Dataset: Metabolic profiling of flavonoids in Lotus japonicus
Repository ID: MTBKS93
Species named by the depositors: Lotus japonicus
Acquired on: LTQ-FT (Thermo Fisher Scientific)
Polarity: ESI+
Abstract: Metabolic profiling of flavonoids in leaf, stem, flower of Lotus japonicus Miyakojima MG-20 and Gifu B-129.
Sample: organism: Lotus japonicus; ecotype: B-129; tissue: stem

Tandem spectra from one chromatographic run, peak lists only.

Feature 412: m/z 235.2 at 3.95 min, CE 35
85.9:100 86.9:5

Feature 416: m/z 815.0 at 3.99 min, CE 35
241.9:8 244.0:6 259.8:3 342.0:2 343.9:15 345.8:14 347.8:3 401.9:2 437.9:100 438.9:18 439.9:96 440.8:12 441.8:19 455.5:5 457.0:2 457.5:5 531.9:13 532.9:3 533.9:18 535.8:4 549.8:3 617.1:4 618.0:3 618.9:6 722.8:3 723.4:2 738.9:4 804.2:4

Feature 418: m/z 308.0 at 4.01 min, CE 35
165.9:1 167.0:2 173.9:1 174.9:11 175.9:2 177.0:3 180.0:5 201.8:37 203.0:3 208.0:10 208.9:11 216.0:4 222.8:2 237.8:3 238.1:1 239.0:1 244.0:90 245.0:25 246.0:5 261.0:2 265.8:67 266.7:7 267.7:1 272.1:1 279.9:100 280.9:10 281.9:1 287.9:1

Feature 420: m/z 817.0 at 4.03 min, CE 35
242.0:8 244.0:8 341.9:3 343.8:15 345.8:16 346.8:3 347.9:9 437.9:54 438.8:9 439.8:100 440.8:16 441.9:40 442.7:3 442.9:4 443.7:3 443.9:4 457.3:7 457.7:6 459.2:3 531.8:6 533.9:17 534.8:4 535.9:8 617.0:4 618.8:4 619.1:8 621.0:3 720.9:3

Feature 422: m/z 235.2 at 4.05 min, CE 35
85.9:100 86.9:6 193.8:1

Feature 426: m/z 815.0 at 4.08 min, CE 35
242.0:18 244.0:6 259.7:5 343.8:17 344.8:4 345.9:20 347.0:8 347.8:4 348.0:4 437.9:93 438.9:19 439.8:100 440.9:14 441.9:32 455.4:7 455.8:6 457.4:8 457.7:7 531.7:8 532.0:12 533.0:4 533.9:18 534.9:4 535.8:9 616.6:4 619.0:11 738.8:4 804.3:5

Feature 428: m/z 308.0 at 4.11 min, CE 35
105.9:2 174.0:1 174.9:10 176.9:3 180.0:4 180.9:1 187.0:1 195.0:1 201.8:35 202.9:5 208.0:8 209.0:11 210.0:2 215.9:3 222.8:3 238.0:2 239.9:2 244.0:96 245.0:27 245.8:4 248.7:1 261.0:3 265.8:70 266.8:9 269.6:1 279.9:100 280.9:12 281.9:2

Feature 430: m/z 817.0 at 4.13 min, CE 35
242.0:9 341.9:3 343.8:18 345.9:17 347.9:9 348.2:6 437.9:49 438.8:14 439.8:100 440.9:18 441.2:4 441.9:43 443.0:4 443.9:10 457.0:4 457.4:8 457.7:8 459.5:5 531.6:4 531.8:4 533.7:15 534.0:13 535.0:3 535.9:11 618.9:11 621.1:5 744.2:4 786.2:4

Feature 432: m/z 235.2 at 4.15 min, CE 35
85.9:100 86.9:4 193.7:1 194.8:1 204.9:1

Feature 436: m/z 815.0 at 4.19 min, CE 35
242.0:10 244.1:5 259.7:3 341.9:2 343.9:17 345.8:11 403.9:2 437.9:75 438.8:11 439.8:100 440.5:3 440.8:10 441.8:17 454.9:2 455.5:4 456.6:2 457.2:5 457.4:4 457.6:4 459.1:3 531.8:16 532.9:2 533.8:13 535.8:4 616.9:5 618.1:2 619.0:7 681.1:2

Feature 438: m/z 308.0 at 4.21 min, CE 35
175.0:13 175.9:1 177.0:2 179.9:6 201.9:35 202.7:3 202.9:3 208.0:7 209.0:14 209.9:2 210.2:1 215.8:1 216.1:3 222.9:4 226.9:1 237.9:4 240.0:1 244.0:97 245.0:25 246.0:3 261.0:2 265.8:73 266.8:8 271.9:1 279.9:100 281.0:15

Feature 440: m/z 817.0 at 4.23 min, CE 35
242.0:7 244.0:4 341.9:3 343.8:8 345.8:14 346.0:12 347.9:10 403.8:3 437.9:47 438.9:8 439.3:6 439.9:100 440.8:14 441.9:46 443.0:5 444.0:6 455.4:3 457.2:6 457.5:6 459.1:3 459.5:5 531.8:4 533.8:15 535.8:8 618.9:7 619.1:4 736.3:3 736.4:3

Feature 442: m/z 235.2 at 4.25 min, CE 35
85.9:100 86.9:5 179.0:1 192.7:1 202.9:1

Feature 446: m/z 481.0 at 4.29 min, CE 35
437.9:2 439.0:15 439.9:100 440.9:18 456.2:2 456.7:3 457.2:8 457.6:9 458.4:2 458.5:2 462.0:1

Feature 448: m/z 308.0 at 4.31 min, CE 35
105.9:2 174.9:15 175.9:2 179.8:3 180.0:4 180.9:2 201.9:40 202.9:4 203.8:2 208.0:10 209.0:13 210.0:2 215.9:3 222.9:3 237.7:3 237.9:3 243.9:92 245.0:33 245.7:2 245.9:4 261.0:4 265.9:71 266.9:10 267.8:2 279.9:100 280.6:4 280.9:15 282.1:4

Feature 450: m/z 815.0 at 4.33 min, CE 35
241.9:7 242.1:4 244.0:4 245.9:4 287.0:4 343.8:18 345.8:17 346.0:15 347.7:5 347.8:4 437.9:81 438.8:18 439.8:100 440.9:16 441.9:20 442.1:20 455.2:4 455.6:12 457.3:8 457.6:8 459.6:5 531.8:12 532.7:5 533.8:16 616.8:6 619.0:8 621.0:4 722.7:5

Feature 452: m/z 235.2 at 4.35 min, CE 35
86.0:100 86.9:6 202.9:2

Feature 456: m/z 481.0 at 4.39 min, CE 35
437.6:1 437.9:2 438.9:13 439.9:100 440.9:15 456.2:1 456.5:2 456.9:4 457.3:9 457.7:7 458.2:1 458.6:2

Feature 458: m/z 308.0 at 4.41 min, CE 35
174.8:10 176.8:2 179.9:4 201.9:29 202.9:4 207.9:7 208.8:10 209.0:9 210.0:4 215.9:3 222.9:3 237.9:2 239.9:2 243.9:84 244.9:27 245.9:2 261.1:3 262.9:1 265.9:66 266.6:3 266.8:7 267.3:1 267.9:2 279.9:100 280.9:10 281.6:2 281.9:4 282.1:3

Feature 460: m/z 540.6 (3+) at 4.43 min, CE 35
404.6:3 453.6:3 456.2:3 474.6:2 481.9:4 490.8:2 491.1:13 491.4:13 497.8:3 498.0:3 509.3:7 509.4:7 509.8:11 510.1:7 521.6:2 524.8:3 525.3:6 525.7:12 526.1:3 582.5:2 583.0:2 679.7:2 680.3:4 680.9:3 727.7:3 736.3:100 736.7:73 737.2:39

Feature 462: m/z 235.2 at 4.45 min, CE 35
85.9:100 87.0:6 193.7:1 194.9:1

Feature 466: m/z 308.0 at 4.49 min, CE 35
105.8:2 165.9:2 174.9:13 180.0:3 194.9:2 201.9:36 202.9:4 208.0:7 209.0:15 210.0:2 215.8:3 216.0:2 222.9:3 237.7:4 238.0:5 240.0:3 243.9:96 244.9:24 246.0:6 261.1:2 261.8:3 265.8:72 266.9:11 279.9:100 280.8:8 281.0:8 281.8:4 290.7:2

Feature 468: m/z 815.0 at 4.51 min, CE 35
241.9:9 242.1:8 243.9:4 343.7:13 343.9:15 346.0:17 347.9:7 437.9:82 438.8:8 439.0:10 439.9:100 440.6:5 440.9:8 441.9:19 455.3:4 455.6:4 455.8:5 456.6:7 457.4:4 457.7:4 459.4:8 531.8:7 532.1:5 533.9:15 535.0:4 617.0:5 618.9:8 619.1:7

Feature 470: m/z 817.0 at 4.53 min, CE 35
242.0:11 243.9:9 288.6:4 342.0:4 343.8:11 344.9:3 345.9:23 347.9:10 437.9:60 438.6:3 438.9:14 439.8:100 440.9:26 441.9:53 443.0:6 443.8:6 444.0:5 456.5:4 459.1:5 459.5:5 531.7:8 533.9:17 535.7:5 535.9:5 618.9:9 621.1:5 686.7:4 786.6:9

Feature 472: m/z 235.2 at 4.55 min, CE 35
86.0:100 86.9:7 192.9:1 193.7:1 193.9:1

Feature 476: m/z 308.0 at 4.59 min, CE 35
174.9:14 175.8:1 177.0:3 180.0:4 194.6:1 201.8:31 202.8:3 203.0:3 207.9:10 208.1:9 209.0:13 209.9:2 215.8:3 223.0:3 236.9:1 237.6:2 237.9:5 240.0:2 243.9:92 245.0:25 246.0:2 261.0:1 265.8:71 266.8:10 267.9:2 279.9:100 280.9:13 282.0:2

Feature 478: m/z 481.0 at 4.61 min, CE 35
437.9:2 438.9:14 439.8:100 440.9:18 456.2:2 456.7:3 457.3:8 457.7:8 458.6:3

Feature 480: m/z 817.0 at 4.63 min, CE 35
241.9:6 244.0:8 343.6:6 343.9:7 345.9:19 346.1:17 347.0:6 347.8:11 437.9:53 438.7:8 438.9:8 439.9:100 440.8:16 441.0:18 441.9:41 442.8:7 444.0:4 457.2:5 457.6:7 458.5:4 459.5:5 531.9:7 533.8:17 535.9:6 536.1:5 617.1:6 619.0:6 619.2:5

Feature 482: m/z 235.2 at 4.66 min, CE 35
85.9:100 86.9:5 192.8:1 193.9:2 194.9:1 216.8:1 217.0:2

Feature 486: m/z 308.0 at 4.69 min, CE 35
174.9:13 175.9:3 176.9:3 179.9:4 180.1:3 201.8:36 202.9:2 207.9:11 208.9:10 215.9:3 216.1:2 222.9:3 237.9:4 243.9:100 245.0:29 246.0:4 260.9:3 265.9:77 266.8:21 267.8:7 279.9:98 280.9:13 282.0:2 283.7:3 284.7:3 287.1:2 290.2:2 294.9:3
